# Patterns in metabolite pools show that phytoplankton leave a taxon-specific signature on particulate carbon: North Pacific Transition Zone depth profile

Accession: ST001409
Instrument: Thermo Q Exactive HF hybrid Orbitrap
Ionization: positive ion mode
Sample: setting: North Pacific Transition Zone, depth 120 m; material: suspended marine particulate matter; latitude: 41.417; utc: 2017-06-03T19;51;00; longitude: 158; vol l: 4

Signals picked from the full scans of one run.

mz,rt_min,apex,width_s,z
463.925,14.71,1.7e5,47,1
102.034,14.71,1.3e5,33,-
483.899,14.71,1.1e5,15,-
280.958,14.71,1.0e5,46,-
798.823,14.71,9.0e4,27,-
712.952,14.71,6.4e4,32,-
655.831,14.71,6.0e4,9,-
604.886,14.71,5.1e4,36,-
481.005,14.71,5.0e4,34,-
818.849,14.71,4.8e4,10,-
130.123,14.71,3.8e4,8,-
252.977,14.73,1.9e5,45,-
702.854,14.73,1.8e5,33,-
137.983,14.73,1.8e5,47,-
231.994,14.73,8.7e4,12,-
177.054,14.73,7.7e4,41,-
487.896,14.73,5.4e4,13,-
581.865,14.73,4.1e4,15,-
184.073,14.73,3.5e4,6,-
105.954,14.74,1.1e5,90,-
190.050,14.74,3.7e4,9,-
294.938,14.76,5.7e4,46,-
254.962,14.76,3.5e4,6,-
228.069,14.77,5.5e4,53,-
220.024,14.79,1.3e5,54,-
369.050,14.79,7.9e4,25,-
551.873,14.79,7.4e4,41,-
179.010,14.79,6.7e4,28,-
881.987,14.79,5.1e4,4,-
221.897,14.79,5.1e4,20,-
179.981,14.79,4.8e4,38,-
134.034,14.79,4.7e4,7,-
705.799,14.79,4.5e4,24,-
472.879,14.79,4.3e4,28,-
310.953,14.79,3.5e4,7,-
652.497,14.79,3.0e4,8,-
450.896,14.80,8.5e4,32,-
241.003,14.80,7.3e4,48,-
512.878,14.80,4.8e4,26,-
379.875,14.80,4.2e4,22,-
98.060,14.80,3.6e4,13,-
165.051,14.80,3.3e4,9,-
187.999,14.80,3.2e4,4,-
205.994,14.80,3.0e4,9,-
470.882,14.82,1.3e5,48,-
192.889,14.82,6.4e4,50,-
704.851,14.82,5.5e4,37,-
186.028,14.82,4.7e4,7,-
322.847,14.82,4.5e4,34,-
726.854,14.82,4.4e4,14,-
116.071,14.82,4.2e4,16,-
115.095,14.82,3.7e4,17,-
198.010,14.82,3.6e4,5,-
292.048,14.82,3.4e4,4,-
115.059,14.83,1.5e5,25,-
274.274,14.83,4.3e4,31,-
322.935,14.83,4.1e4,6,-
602.889,14.85,7.8e4,41,-
482.966,14.85,7.8e4,32,-
515.890,14.85,6.1e4,35,-
717.883,14.85,5.2e4,31,-
436.879,14.85,4.4e4,16,-
163.968,14.85,3.6e4,11,-
262.034,14.86,7.4e4,53,-
396.901,14.86,3.1e4,14,-
138.103,14.86,3.0e4,6,-
320.988,14.88,1.1e5,45,-
667.836,14.88,4.3e4,26,-
181.051,14.88,4.2e4,22,-
125.082,14.89,2.1e5,113,-
396.914,14.89,1.4e5,50,-
510.846,14.89,6.9e4,32,-
261.005,14.89,6.9e4,56,-
236.985,14.89,6.6e4,52,-
147.977,14.89,5.3e4,124,-
206.991,14.89,4.2e4,20,-
86.097,14.89,4.0e4,11,-
167.154,14.89,3.3e4,50,-
127.050,14.89,3.2e4,8,-
109.101,14.91,3.8e4,15,-
95.049,14.91,3.0e4,8,-
187.999,14.92,3.3e4,53,-
249.185,14.94,4.7e4,47,-
195.088,14.94,4.4e4,62,-
188.958,14.95,1.8e5,58,-
89.116,14.95,1.1e5,37,-
283.282,14.95,6.5e4,59,-
120.091,14.95,4.1e4,24,-
96.056,14.95,3.9e4,6,-
247.019,14.97,5.5e4,24,-
199.180,14.97,4.7e4,97,-
190.050,14.97,3.0e4,5,-
442.869,14.98,1.5e5,69,-
221.897,14.98,6.8e4,44,-
126.077,14.98,4.0e4,14,-
135.102,14.98,3.9e4,37,-
223.977,15.00,1.7e5,73,-
251.991,15.00,1.5e5,72,-
424.895,15.00,6.8e4,52,-
186.160,15.00,6.6e4,19,-
104.107,15.00,4.1e4,37,-
254.962,15.00,3.2e4,10,-
115.060,15.01,8.9e4,13,-
278.968,15.01,5.8e4,6,-
165.102,15.01,5.1e4,23,-
310.952,15.01,3.3e4,8,-
326.032,15.01,3.2e4,7,-
235.938,15.03,6.6e4,43,-
247.167,15.03,4.8e4,69,-
118.035,15.03,4.0e4,11,-
170.118,15.03,3.9e4,13,-
135.066,15.03,3.2e4,4,-
162.971,15.03,3.1e4,7,-
163.968,15.06,3.4e4,22,-
296.991,15.06,3.3e4,5,-
167.081,15.06,3.2e4,11,-
190.957,15.07,1.7e5,58,-
247.025,15.07,1.4e5,60,-
423.899,15.07,8.6e4,51,-
228.123,15.07,3.3e4,31,-
160.097,15.07,3.1e4,9,-
266.223,15.09,3.6e4,9,-
284.295,15.09,3.6e4,33,-
222.008,15.10,1.8e5,56,-
115.058,15.10,1.1e5,5,-
264.013,15.10,1.1e5,53,-
381.971,15.10,8.0e4,51,-
379.875,15.10,4.0e4,4,-
436.879,15.10,3.8e4,12,-
383.968,15.10,3.8e4,9,-
406.984,15.12,7.9e4,50,-
138.103,15.12,4.2e4,13,-
521.898,15.12,3.6e4,23,-
387.932,15.13,6.9e4,38,-
251.985,15.13,5.7e4,59,-
396.901,15.13,3.0e4,12,-
266.977,15.15,3.9e4,9,-
247.019,15.16,5.2e4,17,-
227.514,15.16,5.2e4,64,-
205.994,15.16,3.7e4,5,-
105.954,15.18,1.2e5,416,-
464.926,15.18,3.2e4,7,-
328.995,15.19,5.7e4,36,-
399.911,15.19,5.2e4,28,-
90.055,15.19,4.2e4,24,-
126.075,15.19,3.4e4,14,-
223.012,15.19,3.0e4,10,-
404.987,15.21,1.8e5,57,1
322.946,15.21,1.0e5,33,-
142.086,15.21,5.8e4,64,-
195.121,15.21,5.0e4,20,-
209.070,15.21,3.7e4,6,-
388.928,15.21,3.2e4,11,-
145.979,15.22,1.2e5,276,-
365.957,15.22,9.8e4,39,-
280.263,15.22,8.5e4,58,-
340.944,15.22,8.0e4,25,-
397.913,15.22,6.2e4,27,-
231.134,15.22,6.1e4,119,-
379.938,15.22,5.8e4,31,-
322.934,15.22,5.6e4,29,-
313.143,15.22,4.5e4,117,-
151.098,15.22,4.4e4,48,-
364.961,15.24,1.1e5,32,-
128.071,15.24,3.6e4,12,-
325.030,15.25,1.1e5,46,-
312.910,15.25,6.3e4,47,-
329.991,15.25,5.4e4,53,-
322.847,15.27,3.3e4,27,-
266.006,15.28,4.8e4,51,-
170.118,15.28,3.7e4,95,-
60.056,15.30,4.3e4,15,-
124.076,15.30,3.8e4,123,-
305.979,15.30,3.6e4,31,-
318.112,15.31,4.5e4,5,-
351.966,15.31,3.9e4,20,-
400.912,15.31,3.8e4,31,-
155.107,15.31,3.1e4,79,-
113.060,15.31,3.0e4,10,-
349.968,15.33,2.0e5,53,-
242.977,15.33,1.9e5,53,1
400.244,15.33,1.3e5,308,-
223.023,15.33,6.9e4,35,-
263.030,15.33,5.9e4,74,-
313.176,15.33,4.7e4,94,-
365.207,15.33,4.6e4,65,-
327.027,15.33,4.0e4,30,-
168.113,15.33,3.3e4,9,-
326.031,15.34,5.1e4,11,-
184.057,15.34,5.0e4,13,-
206.991,15.34,4.0e4,27,-
306.975,15.34,3.6e4,30,-
190.108,15.34,3.0e4,34,-
350.964,15.36,2.0e5,53,-
228.196,15.36,6.3e4,33,-
150.103,15.36,4.3e4,82,-
95.049,15.36,3.4e4,22,-
258.955,15.37,5.9e4,29,-
373.058,15.37,5.6e4,39,-
277.199,15.37,4.8e4,52,-
